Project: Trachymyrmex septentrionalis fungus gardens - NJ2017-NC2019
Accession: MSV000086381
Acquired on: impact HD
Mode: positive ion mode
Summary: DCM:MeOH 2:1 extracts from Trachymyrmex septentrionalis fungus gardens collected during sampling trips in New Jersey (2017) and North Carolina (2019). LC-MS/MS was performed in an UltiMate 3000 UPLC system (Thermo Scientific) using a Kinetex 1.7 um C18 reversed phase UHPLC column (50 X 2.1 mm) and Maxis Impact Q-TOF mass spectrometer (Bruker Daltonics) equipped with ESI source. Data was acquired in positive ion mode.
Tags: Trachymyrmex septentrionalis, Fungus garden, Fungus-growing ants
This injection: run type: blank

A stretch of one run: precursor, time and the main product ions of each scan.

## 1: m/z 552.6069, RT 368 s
(223.0439 16.1)
(224.0444 3.6)
(225.0240 10.7)
(226.0247 3.4)
(268.2853 2.9)
(281.0412 2.2)
(282.3025 2.1)
(284.9971 11.2)
(296.3169 46.8)
(297.3217 11.3)
(299.0506 5.9)
(300.0488 2.7)
(300.3136 6.6)
(301.3185 2.0)
(355.0617 18.4)
(356.0674 4.6)
(359.0195 3.0)
(373.0785 2.1)
(534.6005 6.0)
(535.6003 4.2)
(550.6270 33.4)
(552.6046 100.0)

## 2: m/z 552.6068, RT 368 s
(73.0089 3.0)
(207.0099 2.3)
(223.0442 17.5)
(224.0421 2.6)
(225.0251 8.2)
(266.9861 2.6)
(284.9944 10.8)
(296.3197 50.1)
(297.3219 13.4)
(298.3319 2.2)
(299.0519 8.3)
(300.0489 3.5)
(300.3138 5.1)
(303.0109 2.2)
(355.0623 14.2)
(356.0601 5.5)
(357.0566 2.4)
(371.0944 2.6)
(534.5967 6.9)
(535.5924 3.8)
(550.6269 41.1)
(552.6074 100.0)

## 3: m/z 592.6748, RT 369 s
(210.1291 2.3)
(340.3812 1.5)
(411.3497 1.3)
(460.2227 1.5)
(533.2541 6.7)
(534.2546 2.0)
(590.6647 1.5)
(592.6748 100.0)

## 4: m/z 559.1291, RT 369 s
(223.0441 4.2)
(225.0294 4.9)
(299.0561 6.5)
(301.0406 3.7)
(355.0631 3.5)
(357.0576 8.8)
(557.4310 3.6)
(557.5457 3.5)
(559.1315 100.0)

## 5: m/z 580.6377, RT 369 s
(268.2868 6.9)
(269.2870 2.0)
(272.2857 2.2)
(296.3179 17.0)
(297.3251 4.4)
(324.3516 17.2)
(325.3536 2.2)
(352.3787 9.8)
(353.3907 5.4)
(393.2176 2.5)
(562.6301 7.1)
(577.4453 1.8)
(578.6609 25.7)
(580.6373 100.0)

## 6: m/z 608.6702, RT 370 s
(282.3024 1.1)
(296.3187 18.6)
(297.3205 2.3)
(300.3134 2.5)
(305.2313 1.1)
(324.3513 1.4)
(338.3710 1.5)
(352.3842 15.6)
(353.3877 5.3)
(356.3824 3.0)
(393.3441 1.0)
(590.6604 6.5)
(591.6584 3.2)
(592.6672 1.1)
(608.6703 100.0)

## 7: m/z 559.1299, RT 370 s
(223.0464 6.4)
(224.0437 4.7)
(225.0287 5.8)
(226.0269 3.1)
(227.0211 3.0)
(268.9830 2.9)
(299.0506 9.1)
(300.0517 4.1)
(301.0496 5.5)
(355.0582 3.4)
(356.0646 2.3)
(357.0573 8.5)
(358.0563 3.3)
(557.4070 3.4)
(559.1289 100.0)

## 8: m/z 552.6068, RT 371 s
(73.0076 4.6)
(207.0117 4.6)
(223.0452 37.4)
(224.0478 8.9)
(225.0238 23.3)
(226.0256 4.4)
(266.9850 4.7)
(281.0401 4.5)
(284.9962 24.0)
(296.3186 52.8)
(297.3213 13.4)
(299.0489 28.8)
(300.0504 6.2)
(303.0082 6.4)
(355.0604 43.8)
(356.0620 8.4)
(357.0586 9.6)
(371.0915 6.8)
(534.5975 4.8)
(535.6056 4.2)
(550.6272 36.1)
(552.6051 100.0)

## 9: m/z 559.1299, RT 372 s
(167.0302 1.4)
(223.0444 6.7)
(224.0462 6.5)
(225.0359 6.4)
(226.0469 1.6)
(227.0243 2.9)
(281.0377 1.4)
(282.0433 1.5)
(283.0359 2.0)
(284.9979 2.8)
(286.9922 3.2)
(299.0504 5.6)
(300.0511 2.7)
(301.0495 5.2)
(302.0461 2.8)
(355.0638 3.5)
(356.0597 2.9)
(357.0619 12.7)
(358.0552 4.2)
(359.0562 1.6)
(557.4115 1.6)
(559.1301 100.0)

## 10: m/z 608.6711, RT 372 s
(282.3001 1.1)
(296.3195 20.6)
(297.3202 4.2)
(300.3116 1.5)
(324.3522 1.9)
(338.3675 1.1)
(352.3850 20.6)
(353.3907 4.7)
(354.3911 1.0)
(356.3801 3.0)
(590.6624 6.8)
(591.6623 2.9)
(606.3993 0.9)
(606.6582 1.1)
(608.6705 100.0)

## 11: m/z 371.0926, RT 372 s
(73.0091 23.8)
(91.0228 8.4)
(109.0682 5.9)
(149.0173 14.6)
(167.0325 20.3)
(207.0151 5.0)
(266.9837 42.4)
(267.9828 10.0)
(268.9644 36.3)
(281.0425 9.2)
(283.0128 6.2)
(284.0193 7.4)
(284.9962 100.0)
(285.9976 9.9)
(286.9966 15.9)
(299.0479 37.8)
(300.0480 10.2)
(301.0445 8.4)
(303.0084 21.8)
(324.3162 8.1)
(368.4154 34.0)
(369.4185 8.8)

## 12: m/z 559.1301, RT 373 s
(223.0452 5.2)
(224.0455 3.2)
(225.0404 3.8)
(226.0271 1.1)
(227.0233 4.6)
(268.9819 1.1)
(282.0411 1.2)
(283.0331 1.2)
(284.9941 1.9)
(286.0001 1.5)
(286.9938 4.5)
(299.0492 4.5)
(300.0494 2.5)
(301.0479 5.3)
(302.0472 1.5)
(355.0604 2.3)
(356.0583 3.2)
(357.0571 7.1)
(358.0602 2.6)
(359.0548 1.2)
(373.0828 1.1)
(559.1290 100.0)

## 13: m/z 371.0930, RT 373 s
(73.0094 26.4)
(91.0232 13.6)
(167.0329 14.6)
(169.0117 8.6)
(266.9846 36.6)
(267.9857 8.1)
(268.9634 33.2)
(269.9644 8.0)
(270.9626 8.2)
(281.0401 10.5)
(282.0392 7.4)
(283.0184 11.6)
(284.9961 100.0)
(285.9980 27.9)
(286.9962 16.2)
(299.0468 37.8)
(300.0471 8.4)
(301.0504 7.3)
(303.0089 17.0)
(355.0577 6.3)
(368.4171 24.6)
(369.4158 6.6)

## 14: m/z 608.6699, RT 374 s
(282.3027 0.9)
(296.3192 21.5)
(297.3208 4.6)
(300.3161 1.7)
(324.3518 1.3)
(338.3638 0.9)
(352.3860 18.2)
(353.3886 4.3)
(354.3907 0.9)
(356.3775 2.4)
(590.6580 8.1)
(591.6653 2.6)
(608.6703 100.0)

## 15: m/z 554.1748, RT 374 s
(73.0095 7.0)
(207.0108 7.0)
(223.0451 85.1)
(224.0462 16.7)
(225.0258 45.8)
(226.0250 10.0)
(266.9852 12.7)
(281.0379 14.3)
(284.9958 48.1)
(285.9963 13.3)
(286.9926 8.3)
(296.3192 41.0)
(297.3205 9.6)
(299.0490 71.2)
(300.0486 18.5)
(301.0474 12.5)
(355.0596 100.0)
(356.0610 33.3)
(357.0585 19.7)
(371.0920 14.0)
(551.6321 7.6)
(552.6055 71.5)

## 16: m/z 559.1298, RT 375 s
(73.0090 3.0)
(223.0453 4.7)
(224.0456 4.2)
(225.0285 6.3)
(226.0237 2.6)
(227.0246 3.4)
(266.9857 1.2)
(281.0387 1.5)
(283.0336 2.5)
(284.9954 3.5)
(285.9965 3.6)
(286.9931 4.3)
(299.0504 5.9)
(300.0497 2.6)
(301.0454 7.0)
(302.0446 1.7)
(355.0601 1.2)
(356.0634 2.7)
(357.0585 8.0)
(358.0601 3.7)
(373.0864 1.2)
(559.1287 100.0)

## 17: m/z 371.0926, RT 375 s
(73.0088 25.5)
(91.0227 14.8)
(149.0178 7.9)
(167.0309 8.9)
(225.0264 10.7)
(266.9867 28.1)
(267.9824 7.5)
(268.9632 31.3)
(269.9658 9.7)
(281.0377 14.6)
(283.0164 15.2)
(284.9956 100.0)
(285.9964 33.3)
(286.9908 8.6)
(299.0480 45.8)
(300.0465 21.9)
(301.0473 9.5)
(303.0089 20.2)
(304.0128 6.8)
(355.0635 6.3)
(368.4161 16.3)
(369.4219 11.8)

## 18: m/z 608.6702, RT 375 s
(282.3024 0.8)
(296.3179 19.6)
(297.3224 3.5)
(300.3125 2.7)
(324.3513 2.6)
(338.3700 1.0)
(352.3843 19.5)
(353.3872 6.2)
(354.3938 0.9)
(356.3794 1.6)
(590.6600 5.9)
(591.6614 2.8)
(592.6761 1.0)
(606.6492 1.1)
(608.6703 100.0)

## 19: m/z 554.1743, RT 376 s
(73.0078 5.9)
(207.0094 5.6)
(223.0454 48.0)
(224.0476 6.2)
(225.0250 26.2)
(226.0266 9.0)
(281.0366 9.5)
(284.9956 22.9)
(285.9972 8.0)
(296.3178 67.4)
(297.3229 11.4)
(299.0494 37.1)
(300.0504 13.9)
(300.3148 6.6)
(301.0476 6.9)
(355.0599 48.9)
(356.0611 12.6)
(357.0595 7.5)
(371.0907 5.4)
(534.6006 7.4)
(551.6298 13.6)
(552.6058 100.0)

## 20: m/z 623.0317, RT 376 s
(269.9230 4.3)
(274.9177 3.6)
(287.9339 4.1)
(289.9305 6.4)
(329.9460 3.7)
(331.9435 10.6)
(351.9503 8.0)
(353.9475 4.3)
(373.9561 4.0)
(393.9632 18.7)
(395.9589 4.1)
(413.9712 12.4)
(415.9659 13.3)
(455.9831 17.5)
(457.9795 5.0)
(475.9890 20.5)
(477.9850 33.2)
(478.9858 3.9)
(540.0042 87.8)
(541.0052 9.4)
(558.0148 28.8)
(623.0316 100.0)

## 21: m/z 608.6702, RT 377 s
(296.3186 17.8)
(297.3209 4.3)
(300.3119 2.1)
(324.3517 1.4)
(338.3697 0.8)
(352.3848 20.2)
(353.3889 3.6)
(356.3783 2.1)
(590.6602 6.4)
(591.6603 3.7)
(592.6671 0.9)
(606.6543 1.4)
(608.6694 100.0)

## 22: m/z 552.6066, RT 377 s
(223.0430 3.4)
(225.0254 3.1)
(268.2852 2.4)
(284.9967 2.7)
(296.3183 55.6)
(297.3223 11.2)
(299.0519 2.6)
(300.3154 5.3)
(301.3169 2.8)
(324.3488 3.4)
(355.0594 4.8)
(534.5967 9.0)
(535.5938 3.4)
(550.6265 32.1)
(552.6072 100.0)

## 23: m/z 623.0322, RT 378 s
(287.9344 3.8)
(289.9296 5.4)
(290.9131 3.9)
(331.9429 10.2)
(351.9513 7.6)
(353.9472 3.9)
(373.9555 3.7)
(393.9632 18.8)
(395.9597 3.5)
(413.9708 12.1)
(415.9653 13.0)
(455.9825 17.2)
(457.9778 5.5)
(475.9898 18.6)
(477.9850 30.8)
(540.0040 80.5)
(541.0063 9.6)
(558.0152 26.4)
(623.0316 100.0)

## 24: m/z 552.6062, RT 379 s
(225.0232 2.0)
(282.3033 3.2)
(296.3193 51.1)
(297.3218 9.7)
(298.3277 3.5)
(299.0490 3.3)
(300.3144 5.6)
(355.0625 2.9)
(534.5961 5.5)
(535.6028 3.6)
(550.6278 32.2)
(552.6068 100.0)

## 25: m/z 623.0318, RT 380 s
(269.9226 4.0)
(289.9304 4.8)
(290.9163 4.4)
(331.9431 10.8)
(351.9515 8.2)
(373.9569 4.1)
(393.9621 19.1)
(395.9587 3.6)
(413.9693 13.3)
(415.9658 11.9)
(455.9828 17.1)
(457.9774 4.7)
(475.9898 17.6)
(477.9847 33.9)
(478.9822 3.9)
(540.0034 85.2)
(541.0079 9.5)
(558.0149 27.3)
(623.0317 100.0)

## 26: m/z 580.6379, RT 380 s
(268.2843 11.1)
(285.2292 1.7)
(296.3188 20.7)
(297.3208 6.1)
(300.3147 2.7)
(324.3525 16.1)
(325.3546 3.5)
(328.3477 2.8)
(329.3437 1.2)
(352.3818 6.2)
(353.3869 2.0)
(562.6313 9.1)
(563.6306 3.4)
(577.3694 1.2)
(577.4002 1.8)
(578.4405 1.2)
(578.6570 28.9)
(580.6383 100.0)

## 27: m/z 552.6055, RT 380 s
(223.0481 2.4)
(225.0245 2.7)
(282.3040 2.8)
(296.3189 54.6)
(297.3206 8.9)
(300.3138 5.5)
(355.0613 3.3)
(534.5950 7.3)
(535.6085 2.2)
(550.6260 31.6)
(552.6053 100.0)

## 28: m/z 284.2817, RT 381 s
(69.0318 4.1)
(88.0408 6.9)
(93.0349 3.6)
(102.0606 6.2)
(109.0686 3.3)
(116.0767 5.8)
(172.1474 3.6)
(186.1642 3.3)
(284.2802 100.0)

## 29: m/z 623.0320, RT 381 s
(125.9631 4.0)
(287.9341 4.3)
(289.9300 7.0)
(291.9266 4.0)
(329.9480 3.8)
(331.9430 11.2)
(351.9503 8.9)
(353.9470 4.1)
(393.9635 21.7)
(395.9604 4.0)
(413.9707 12.8)
(415.9662 13.3)
(455.9827 18.8)
(457.9781 6.6)
(475.9897 18.8)
(477.9857 37.2)
(540.0035 89.1)
(541.0062 11.1)
(558.0151 29.4)
(623.0318 100.0)

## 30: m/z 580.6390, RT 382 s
(97.0695 1.2)
(268.2820 7.1)
(269.2889 1.1)
(285.2293 2.8)
(296.3195 16.1)
(297.3203 2.6)
(300.3137 1.9)
(324.3502 13.1)
(325.3555 3.9)
(328.3493 1.8)
(352.3855 5.3)
(353.3897 1.5)
(558.0139 1.0)
(562.6288 5.6)
(563.6362 1.7)
(578.6575 21.1)
(580.6378 100.0)

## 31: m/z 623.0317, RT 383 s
(269.9220 3.9)
(287.9341 4.3)
(289.9300 6.4)
(290.9144 3.5)
(331.9445 11.3)
(333.9388 3.8)
(351.9497 7.4)
(353.9487 4.1)
(373.9563 3.5)
(393.9625 20.2)
(413.9710 13.1)
(415.9650 12.0)
(455.9829 16.2)
(457.9796 4.8)
(475.9890 20.3)
(477.9847 35.4)
(478.9835 3.9)
(540.0040 87.3)
(541.0060 10.4)
(558.0142 28.6)
(623.0313 100.0)

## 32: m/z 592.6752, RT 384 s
(240.0806 0.7)
(285.3197 0.8)
(340.3832 0.9)
(352.3828 0.8)
(547.2819 0.6)
(589.4390 0.7)
(590.6617 1.0)
(592.6757 100.0)

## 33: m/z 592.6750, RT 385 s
(149.0237 0.6)
(210.1300 0.9)
(284.3146 0.6)
(284.9978 0.8)
(310.3055 0.7)
(590.4489 0.6)
(592.6741 100.0)

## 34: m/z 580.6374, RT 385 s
(237.1279 1.1)
(268.2860 7.6)
(269.2916 1.4)
(296.3187 14.8)
(297.3217 4.1)
(300.3092 2.8)
(324.3524 11.1)
(325.3536 3.8)
(328.3482 1.6)
(329.3486 1.0)
(352.3848 7.4)
(353.3893 1.1)
(562.6329 7.1)
(563.6310 3.4)
(577.4057 1.1)
(577.5047 1.2)
(578.5684 1.0)
(578.6563 22.3)
(580.6380 100.0)

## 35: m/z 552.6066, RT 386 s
(223.0433 2.5)
(296.3185 46.1)
(297.3254 7.8)
(298.3301 2.2)
(299.0445 1.9)
(300.3136 5.0)
(534.5956 6.2)
(535.5913 3.3)
(550.6246 37.9)
(552.6055 100.0)

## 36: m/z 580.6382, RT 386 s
(123.0116 1.6)
(268.2861 7.0)
(269.2854 1.9)
(282.3049 2.3)
(285.2323 1.1)
(296.3187 19.5)
(297.3228 6.8)
(300.3063 1.9)
(324.3531 21.2)
(325.3536 4.4)
(328.3473 1.6)
(352.3853 9.4)
(353.3856 1.7)
(368.3406 1.6)
(562.6287 7.7)
(563.6299 4.4)
(564.6365 2.4)
(577.3783 1.5)
(578.3728 2.0)
(578.6582 22.4)
(580.6383 100.0)

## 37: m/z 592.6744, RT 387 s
(210.1296 0.6)
(284.3152 1.6)
(285.0019 0.7)
(285.3177 0.8)
(338.3644 0.8)
(340.3882 1.1)
(589.3191 0.7)
(589.4279 0.7)
(589.4856 0.8)
(590.4465 1.0)
(592.6746 100.0)

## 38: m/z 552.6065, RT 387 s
(296.3185 52.8)
(297.3204 11.4)
(298.3288 3.4)
(300.3179 3.6)
(301.3194 2.1)
(534.5961 8.6)
(535.5939 2.2)
(550.6277 39.9)
(552.6070 100.0)

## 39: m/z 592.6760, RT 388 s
(210.1312 0.9)
(284.3214 0.7)
(284.9966 0.9)
(576.6495 0.6)
(589.3944 0.5)
(589.4804 0.7)
(590.4200 0.6)
(590.4828 0.6)
(592.6754 100.0)

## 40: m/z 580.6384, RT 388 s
(268.2859 7.5)
(269.2852 1.6)
(272.2759 1.4)
(296.3184 17.7)
(297.3236 5.5)
(300.3151 1.8)
(311.2806 1.1)
(324.3511 17.5)
(325.3556 4.1)
(328.3475 1.8)
(352.3846 5.8)
(353.3851 1.6)
(562.6305 7.2)
(563.6359 2.5)
(578.6576 27.7)
(580.6374 100.0)

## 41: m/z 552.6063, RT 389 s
(296.3191 54.2)
(297.3233 12.3)
(300.3132 6.5)
(301.3147 2.2)
(534.5912 7.9)
(535.5984 4.6)
(550.6257 39.2)
(552.6080 100.0)

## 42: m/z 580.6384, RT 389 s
(76.9683 1.3)
(268.2865 5.2)
(269.2886 1.6)
(296.3183 20.5)
(297.3206 3.3)
(300.3141 3.0)
(324.3521 17.9)
(325.3528 4.1)
(328.3488 3.0)
(352.3843 6.4)
(353.3881 1.2)
(562.6272 6.3)
(563.6321 3.5)
(578.6583 27.3)
(580.6379 100.0)

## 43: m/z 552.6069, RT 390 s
(282.3034 2.8)
(296.3189 49.6)
(297.3234 13.9)
(298.3250 2.0)
(300.3133 6.7)
(534.5934 8.6)
(535.6013 6.1)
(549.3698 2.0)
(550.6262 39.8)
(552.6063 100.0)

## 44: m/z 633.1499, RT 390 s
(73.0093 3.0)
(163.0882 2.6)
(223.0471 11.0)
(224.0459 2.8)
(225.0477 4.9)
(268.9833 2.7)
(284.9988 3.4)
(286.0009 3.3)
(299.0499 5.8)
(301.0435 7.3)
(355.0587 8.9)
(356.0634 7.8)
(357.0556 13.6)
(358.0607 5.3)
(359.0331 4.9)
(373.0899 2.8)
(630.4587 4.8)
(630.5298 3.0)
(631.4692 11.7)
(631.5297 2.8)
(633.1511 100.0)

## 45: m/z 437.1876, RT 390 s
(95.0530 4.4)
(100.0798 8.5)
(114.1020 4.2)
(119.0620 3.8)
(303.1059 5.7)
(435.1935 5.7)
(435.2235 4.6)
(437.1886 100.0)

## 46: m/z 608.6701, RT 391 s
(296.3188 22.9)
(297.3229 4.8)
(300.3145 2.5)
(338.3677 1.3)
(352.3847 21.1)
(353.3888 4.6)
(355.0614 1.5)
(356.3799 2.7)
(590.6594 7.1)
(591.6651 3.1)
(608.6701 100.0)

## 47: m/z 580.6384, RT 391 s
(95.0510 0.8)
(268.2853 5.8)
(269.2881 2.4)
(296.3185 13.7)
(297.3214 3.7)
(300.3149 2.4)
(324.3528 17.0)
(325.3562 2.7)
(326.3616 1.3)
(338.3705 0.9)
(352.3854 7.2)
(353.3901 1.3)
(562.6265 7.4)
(563.6349 2.6)
(577.3701 0.9)
(578.6591 20.4)
(580.6379 100.0)

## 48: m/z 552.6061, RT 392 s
(268.2865 1.9)
(282.3030 2.6)
(296.3188 47.7)
(297.3192 10.0)
(300.3151 4.9)
(534.5942 7.1)
(535.6005 2.6)
(550.6267 35.8)
(552.6068 100.0)

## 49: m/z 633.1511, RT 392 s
(223.0451 5.8)
(224.0480 6.0)
(225.0403 4.7)
(266.9869 2.4)
(285.0013 2.9)
(285.9928 1.9)
(286.9959 3.9)
(299.0483 5.2)
(300.0498 2.8)
(301.0456 4.4)
(355.0621 7.2)
(356.0609 8.1)
(357.0597 14.5)
(358.0618 4.0)
(359.0173 2.5)
(359.0547 1.8)
(361.0132 3.6)
(371.0901 2.5)
(373.0862 2.7)
(376.0719 2.0)
(631.4608 2.7)
(633.1508 100.0)

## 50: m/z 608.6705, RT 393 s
(223.0462 1.3)
(225.0240 1.0)
(282.3008 1.0)
(284.9934 1.5)
(296.3183 23.1)
(297.3232 4.6)
(299.0478 1.4)
(300.3140 2.7)
(338.3686 1.0)
(352.3847 21.4)
(353.3880 5.8)
(355.0612 5.0)
(356.0596 1.4)
(356.3819 3.3)
(371.0929 1.0)
(590.6596 6.8)
(591.6659 3.1)
(592.6680 1.1)
(606.6558 1.0)
(608.6698 100.0)

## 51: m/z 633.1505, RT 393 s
(167.0311 1.5)
(223.0441 5.2)
(224.0456 3.3)
(225.0387 5.1)
(284.9933 2.9)
(286.9948 3.0)
(299.0508 4.8)
(300.0472 2.9)
(301.0460 5.1)
(355.0607 6.4)
(356.0620 5.3)
(357.0591 14.4)
(358.0594 3.1)
(359.0215 2.2)
(360.0216 1.6)
(361.0188 3.5)
(362.0166 1.4)
(372.0947 2.1)
(373.0917 3.4)
(431.0833 2.7)
(631.4725 1.5)
(633.1498 100.0)

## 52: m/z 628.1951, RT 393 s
(73.0100 5.9)
(167.0313 9.3)
(223.0451 48.1)
(224.0460 10.8)
(225.0255 20.5)
(266.9841 10.1)
(281.0379 9.4)
(284.9955 39.7)
(285.9973 11.1)
(299.0496 43.5)
(300.0495 14.1)
(301.0455 6.9)
(355.0602 100.0)
(356.0598 34.6)
(357.0594 21.8)
(359.0190 23.4)
(360.0193 6.3)
(361.0193 5.9)
(371.0915 21.0)
(372.0970 6.2)
(373.0788 6.4)
(429.0817 10.2)

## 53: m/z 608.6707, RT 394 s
(73.0091 1.4)
(223.0448 4.4)
(225.0244 2.1)
(266.9831 1.3)
(282.3011 1.1)
(284.9956 5.1)
(285.9959 1.2)
(296.3185 22.3)
(297.3209 4.5)
(299.0488 2.3)
(300.3133 2.2)
(324.3528 1.8)
(352.3847 20.4)
(353.3888 5.6)
(355.0604 10.4)
(356.0614 2.7)
(356.3798 2.8)
(359.0187 3.3)
(371.0916 2.2)
(590.6582 7.4)
(591.6622 3.3)
(608.6695 100.0)

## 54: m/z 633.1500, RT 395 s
(167.0316 1.6)
(223.0455 7.5)
(224.0472 2.9)
(225.0414 3.7)
(281.0359 1.6)
(283.0351 1.6)
(284.9971 4.2)
(285.9964 3.2)
(286.9938 3.5)
(299.0510 5.4)
(300.0489 2.8)
(301.0460 5.8)
(355.0603 7.1)
(356.0615 6.3)
(357.0586 13.9)
(358.0602 4.6)
(359.0198 2.4)
(359.0591 1.8)
(361.0167 4.0)
(373.0850 2.3)
(431.0836 1.8)
(633.1504 100.0)

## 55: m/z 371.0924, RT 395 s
(73.0092 21.6)
(91.0226 7.0)
(149.0191 9.5)
(151.0000 7.4)
(167.0312 14.9)
(169.0119 8.4)
(266.9854 43.5)
(267.9841 8.9)
(268.9637 31.6)
(281.0352 15.5)
(283.0186 8.6)
(284.0158 6.3)
(284.9956 100.0)
(285.9971 33.8)
(286.9931 17.7)
(299.0476 54.6)
(300.0516 23.4)
(301.0493 7.9)
(303.0098 19.1)
(324.3150 7.0)
(368.4176 30.9)
(369.4182 24.1)

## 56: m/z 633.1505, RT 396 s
(73.0090 1.4)
(223.0447 6.8)
(224.0451 2.3)
(225.0417 2.9)
(227.0230 2.5)
(283.0347 2.1)
(284.9980 3.3)
(285.9964 2.1)
(286.9944 4.3)
(299.0488 4.8)
(300.0508 3.2)
(301.0460 3.6)
(355.0609 5.7)
(356.0610 5.2)
(357.0590 11.8)
(358.0616 3.6)
(359.0182 1.9)
(360.0218 2.0)
(361.0164 3.1)
(371.0949 1.4)
(373.0903 2.6)
(633.1499 100.0)

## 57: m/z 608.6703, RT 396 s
(223.0456 3.9)
(225.0240 1.8)
(266.9839 1.9)
(284.9962 4.8)
(285.9976 1.1)
(296.3181 17.4)
(297.3212 3.7)
(299.0493 2.4)
(300.3133 2.5)
(324.3518 1.3)
(338.3690 1.1)
(352.3838 17.2)
(353.3875 4.7)
(355.0600 11.7)
(356.0610 2.4)
(356.3794 1.8)
(357.0560 1.1)
(359.0198 2.5)
(371.0936 2.4)
(590.6598 5.2)
(591.6614 2.6)
(608.6699 100.0)

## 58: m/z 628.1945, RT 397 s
(73.0094 7.8)
(149.0192 6.8)
(167.0316 7.5)
(223.0445 48.4)
(224.0461 10.4)
(225.0247 26.9)
(266.9827 9.2)
(281.0398 10.4)
(284.9970 33.7)
(285.9964 9.6)
(299.0493 50.6)
(300.0506 12.1)
(301.0485 7.0)
(355.0597 100.0)
(356.0606 37.5)
(357.0580 23.9)
(359.0190 22.2)
(360.0203 7.5)
(371.0920 17.6)
(372.0927 7.2)
(373.0792 7.6)
(429.0820 7.5)

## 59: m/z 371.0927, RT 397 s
(73.0080 34.7)
(74.0102 7.1)
(91.0233 15.0)
(96.0543 6.3)
(149.0212 8.4)
(261.0503 5.6)
(266.9834 36.3)
(267.9839 21.3)
(268.9647 31.5)
(281.0357 26.1)
(283.0156 10.6)
(284.9949 100.0)
(285.9958 22.5)
(286.9919 19.5)
(299.0474 43.6)
(300.0547 9.6)
(303.0090 14.6)
(324.3136 10.3)
(355.0585 11.2)
(356.0580 6.2)
(368.4158 53.2)
(369.4214 20.9)

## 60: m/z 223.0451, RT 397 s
(118.9673 9.0)
(155.9502 11.2)
(170.9924 8.7)
(190.9785 49.2)
(191.9785 12.0)
(196.9621 11.4)
(207.0141 69.3)
(208.9920 100.0)
(209.9933 23.3)
